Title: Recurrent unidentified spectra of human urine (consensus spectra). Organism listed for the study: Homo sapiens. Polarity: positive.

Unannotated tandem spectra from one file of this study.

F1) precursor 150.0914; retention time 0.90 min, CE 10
149.0236 11
150.0914 999

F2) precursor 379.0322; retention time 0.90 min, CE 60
56.9649 29
72.0446 21
84.0810 23
114.0664 999
158.9967 29

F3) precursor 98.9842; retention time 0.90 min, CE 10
98.0603 14
98.0967 13
98.9843 999

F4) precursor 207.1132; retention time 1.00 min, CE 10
106.0655 10
128.0710 9
132.0811 14
190.0616 101
207.1132 999

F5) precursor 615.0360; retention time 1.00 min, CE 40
84.9600 158
98.9756 153
116.9862 156
124.9913 208
134.9968 94
143.0018 667
158.9968 79
161.0124 550
186.9917 541
205.0023 999
223.0128 406
230.9815 134
248.9921 675
267.0027 226

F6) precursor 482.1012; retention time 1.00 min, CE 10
133.0586 18
204.0849 13
222.0779 12
241.0294 15
336.1391 208
352.1304 8
365.9188 9
378.1498 17
383.8091 8
383.9756 9
384.9607 7
402.9239 12
464.1867 35
482.1008 999

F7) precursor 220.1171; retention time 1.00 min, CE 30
89.9634 118
114.9582 31
116.9738 110
131.9845 77
132.9685 186
148.0605 539
149.9948 189
150.9788 52
160.9630 71
175.9739 46
178.9734 63
193.0003 47
202.1070 48
220.1175 999

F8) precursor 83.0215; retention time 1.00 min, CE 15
56.0499 999
83.0216 607

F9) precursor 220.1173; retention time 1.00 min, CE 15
89.9634 36
116.9738 36
131.9844 55
132.9684 64
148.0605 190
149.9948 127
150.9787 18
160.9631 74
174.9898 45
175.9738 34
176.1014 30
178.9735 72
193.0004 93
220.1174 999

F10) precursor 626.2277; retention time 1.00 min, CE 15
59.9001 13
81.0108 12
178.2272 24
193.0971 17
259.3144 13
314.9016 13
364.1296 14
413.0965 13
446.0304 18
480.1569 17
530.8368 13
578.6794 15
579.1427 14
626.2277 999

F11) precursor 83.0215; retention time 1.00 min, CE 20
54.9768 134
56.0499 999
67.8912 154
83.0217 219

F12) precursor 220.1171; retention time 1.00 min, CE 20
89.9634 42
116.9738 42
131.9844 73
132.9685 83
148.0605 202
149.9948 153
150.9789 22
160.9630 77
174.9898 57
175.9738 43
176.1015 38
178.9735 78
193.0003 108
220.1175 999

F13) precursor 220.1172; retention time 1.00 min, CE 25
89.9634 54
116.9738 52
131.9845 77
132.9685 100
148.0605 300
149.9948 155
150.9788 29
160.9631 71
174.9898 36
175.9738 40
178.9734 69
193.0002 77
202.1071 28
220.1174 999

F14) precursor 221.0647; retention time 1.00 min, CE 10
131.9856 7
149.9962 5
160.9646 25
174.9914 70
178.9751 9
193.0020 45
221.0647 999

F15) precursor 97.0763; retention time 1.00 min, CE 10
56.0497 9
97.0762 999

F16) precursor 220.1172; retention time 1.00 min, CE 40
72.9372 59
89.9634 497
107.9737 67
114.9582 66
116.9738 251
131.9845 92
132.9685 552
134.9841 84
136.0607 61
148.0605 999
149.9948 199
150.9788 186
202.1070 81
220.1174 586

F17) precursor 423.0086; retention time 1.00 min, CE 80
56.9649 999
84.9599 120
98.9756 65
115.0069 66
116.9861 67
124.9912 132
133.0174 38
134.9967 41
140.9861 35
143.0018 195
158.9967 69
161.0124 123
177.0073 31
186.9916 39

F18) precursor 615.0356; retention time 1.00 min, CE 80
56.9649 999
84.9599 195
98.9755 108
115.0068 98
116.9861 125
124.9912 281
134.9966 78
143.0017 510
144.9810 86
158.9966 118
161.0123 338
162.9915 79
168.9809 67
186.9915 143

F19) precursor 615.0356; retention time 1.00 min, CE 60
56.9649 360
84.9599 254
98.9755 138
116.9861 172
124.9911 374
134.9966 115
143.0017 999
144.9809 135
158.9966 109
161.0122 765
162.9915 134
168.9809 97
186.9915 347
205.0021 216

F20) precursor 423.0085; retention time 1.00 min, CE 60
56.9650 999
84.9599 346
98.9756 179
115.0069 132
116.9861 207
124.9912 414
134.9967 128
143.0018 964
144.9811 139
158.9967 158
161.0124 831
162.9917 175
186.9917 272
205.0023 141

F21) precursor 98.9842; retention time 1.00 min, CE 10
70.0653 5
98.9843 999

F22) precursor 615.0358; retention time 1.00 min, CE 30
143.0015 150
161.0121 127
186.9913 286
205.0019 509
211.0278 118
223.0125 207
230.9812 160
248.9918 999
255.0176 124
267.0024 374
317.0181 185
318.9973 119
404.9978 365
423.0084 134

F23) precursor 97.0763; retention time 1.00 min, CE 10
56.0497 8
97.0763 999

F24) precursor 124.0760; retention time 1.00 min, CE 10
96.0448 8
124.0759 999

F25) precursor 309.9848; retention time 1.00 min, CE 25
133.9889 264
135.9682 524
151.0042 452
153.9787 369
160.0046 351
160.9886 999
161.9726 193
176.9834 194
177.9786 364
195.9893 272
203.9944 615
205.9624 174
219.9894 341
222.0051 172

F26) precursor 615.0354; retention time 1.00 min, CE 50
56.9645 167
84.9594 229
98.9750 151
116.9856 172
124.9907 346
134.9962 100
143.0013 999
144.9805 109
158.9962 96
161.0118 677
162.9911 97
186.9911 400
205.0017 440
223.0122 131

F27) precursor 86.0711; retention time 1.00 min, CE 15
58.0654 243
68.0497 445
69.0700 999

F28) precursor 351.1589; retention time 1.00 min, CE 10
171.0654 11
291.0140 27
309.0245 15
351.1587 999

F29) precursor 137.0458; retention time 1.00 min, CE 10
136.0763 8
136.1126 87
137.0459 999
137.1149 7

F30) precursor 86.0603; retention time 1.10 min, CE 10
86.0602 999
86.0963 44

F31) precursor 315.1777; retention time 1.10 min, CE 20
202.1189 999

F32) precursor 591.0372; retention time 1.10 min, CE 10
398.9918 22
404.9988 43
423.0087 999

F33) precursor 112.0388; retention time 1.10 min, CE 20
57.0451 8
67.0418 9
70.0289 14
70.0652 12
95.0362 314
95.0601 52
96.0442 14
112.0387 999

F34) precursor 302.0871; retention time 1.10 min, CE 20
126.0551 999
302.0876 46

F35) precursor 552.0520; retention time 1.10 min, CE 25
186.9917 148
205.0024 231
230.9819 108
248.9922 673
255.0182 135
267.0027 274
317.0186 434
318.9976 166
337.0086 99
342.9976 140
361.0085 250
386.9878 130
404.9982 999
423.0088 767

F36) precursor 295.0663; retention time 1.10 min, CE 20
159.0281 999
178.2275 29
204.0330 40
207.0166 27
216.1131 42
222.0438 81
222.0597 29
233.1401 56
234.1245 33
277.0229 63
277.0942 46
278.1140 60
295.0707 79

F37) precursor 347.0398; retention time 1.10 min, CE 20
128.0007 114
146.0112 121
187.9854 211
205.9959 112
217.9960 194
229.9959 80
231.0276 195
233.9910 150
236.0066 148
257.0070 103
259.0226 999
261.0018 588
285.0385 80
303.0124 181

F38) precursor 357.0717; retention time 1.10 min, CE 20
167.9970 38
182.0240 67
186.0076 158
200.0340 28
201.0101 27
204.0182 169
228.0294 999
246.0400 803
251.0344 31
264.0506 72
269.0445 48
297.0397 621
315.0503 810
357.0724 56

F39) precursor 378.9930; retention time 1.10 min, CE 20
204.9781 114
217.0142 100
222.9883 113
229.0142 88
245.0092 408
246.9883 121
263.0199 188
273.0043 999
274.9834 179
288.9992 105
314.9784 102
316.9945 123
360.9843 114
378.9951 218

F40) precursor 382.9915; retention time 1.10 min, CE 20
206.9965 193
208.9758 704
209.9587 83
250.9865 272
262.0382 58
276.9584 103
277.0022 999
277.0215 140
278.9813 240
285.0394 53
292.9968 121
302.9812 69
320.9921 260
364.9813 172

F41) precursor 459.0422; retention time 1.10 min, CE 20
159.0080 122
177.0185 181
185.0234 160
187.0027 136
203.0338 191
215.0163 999
267.0309 370
267.0586 488
291.0136 766
309.0245 224
337.0096 137
353.0555 213
380.9993 157
399.0099 686

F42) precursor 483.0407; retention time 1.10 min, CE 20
248.9923 219
267.0027 120
274.9234 120
291.0570 90
308.9288 124
317.0190 226
318.9975 113
335.0287 68
347.0033 179
361.0074 159
378.9338 89
386.9865 76
404.9984 930
423.0090 999

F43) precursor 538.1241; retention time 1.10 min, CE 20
114.0636 238
182.0788 75
204.0836 20
277.0913 39
357.0485 999
358.0517 68
402.7754 22
440.0183 21
440.9373 37
441.0557 49
538.1265 29

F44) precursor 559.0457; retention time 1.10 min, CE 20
261.0304 231
263.0094 99
269.0753 178
305.0201 79
313.0654 82
314.9771 93
322.9945 100
349.0101 225
366.9857 351
367.0204 999
404.9990 127
423.0095 220
460.9564 247
478.9670 120

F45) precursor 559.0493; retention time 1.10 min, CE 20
261.0303 289
263.0090 115
269.0753 164
305.0206 130
313.0650 138
317.0190 72
322.9948 84
349.0095 292
366.9847 329
367.0204 999
404.9979 200
423.0099 438
460.9552 223
478.9663 102

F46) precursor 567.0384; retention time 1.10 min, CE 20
267.0038 42
269.0198 38
285.0146 43
293.0197 59
294.9985 42
311.0305 103
313.0094 74
337.0096 98
355.0205 54
362.9880 35
375.0174 30
380.9992 179
399.0102 999
417.0202 100

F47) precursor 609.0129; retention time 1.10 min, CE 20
110.0602 264
272.9910 82
334.9911 297
340.0342 118
363.0293 137
378.9782 164
398.9521 49
399.0353 70
416.9500 97
417.0459 150
419.9929 70
422.9707 223
423.0075 52
440.9812 999

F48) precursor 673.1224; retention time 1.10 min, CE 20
83.9030 24
130.9216 25
169.0360 999
337.0656 45
416.8748 24
472.7095 21
480.9287 78
496.8435 20
498.9351 30
531.6586 27
548.4196 25
602.7762 22
603.2671 31
664.6971 28

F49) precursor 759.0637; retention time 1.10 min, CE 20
59.0113 38
186.0751 33
204.0869 40
218.9173 32
261.7767 31
264.0928 33
317.0178 56
337.0060 32
353.7948 31
361.0091 54
380.1182 33
404.9977 235
423.0083 999
519.1518 31

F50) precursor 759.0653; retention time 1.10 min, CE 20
55.0758 20
130.1320 20
155.8554 21
159.0184 21
233.1867 21
317.0184 46
361.0073 27
404.9971 194
423.0088 999
468.7831 21
629.0909 23
651.1540 20

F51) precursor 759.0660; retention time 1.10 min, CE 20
110.0602 26
204.0866 26
317.0188 34
318.9975 25
361.0076 27
400.7036 22
404.9976 243
423.0083 999

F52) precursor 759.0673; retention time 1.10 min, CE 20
110.0594 34
138.0549 34
178.2249 83
204.0865 68
228.0492 32
238.1551 32
257.8466 33
306.1125 33
317.0179 44
361.0094 35
404.9986 193
423.0081 999
578.9708 34
676.1378 34

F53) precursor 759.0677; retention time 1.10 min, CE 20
50.9655 48
178.2261 71
186.0763 44
204.0868 72
361.0083 61
373.9911 44
404.9984 238
423.0084 999
425.6902 42
473.7195 51
481.5766 46
509.4231 44
598.6459 44
602.0847 43

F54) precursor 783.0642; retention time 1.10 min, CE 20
108.1470 32
258.2813 41
271.7134 62
306.9040 56
395.1541 56
404.9986 160
423.0090 999
470.0383 61
536.1041 67
567.7890 57
698.7873 62
777.3676 61

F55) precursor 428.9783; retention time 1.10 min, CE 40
116.9664 271
156.9977 742
182.9769 986
197.0289 201
213.0298 190
223.0082 999
225.0238 253
241.0188 220
248.9875 567
251.0032 247
255.0403 585
266.9981 375
276.9824 238
320.9723 154

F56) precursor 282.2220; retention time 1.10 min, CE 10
282.2219 999

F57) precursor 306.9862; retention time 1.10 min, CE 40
89.9639 54
90.9479 37
96.0447 34
114.0664 55
130.9792 133
130.9904 72
131.9745 39
132.9697 999
148.9898 36
150.9802 207
157.9901 83
158.9741 231
174.9801 60
176.9846 54

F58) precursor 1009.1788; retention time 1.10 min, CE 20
169.0358 999
337.0642 721

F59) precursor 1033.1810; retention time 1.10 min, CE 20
169.0357 999
178.2251 43
191.0177 28
215.0164 184
216.0193 24
337.0640 567
359.0460 31
361.0629 23

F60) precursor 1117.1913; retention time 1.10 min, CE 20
169.0359 999
170.0397 23
215.0166 131
337.0644 437
338.0673 28
505.0921 22
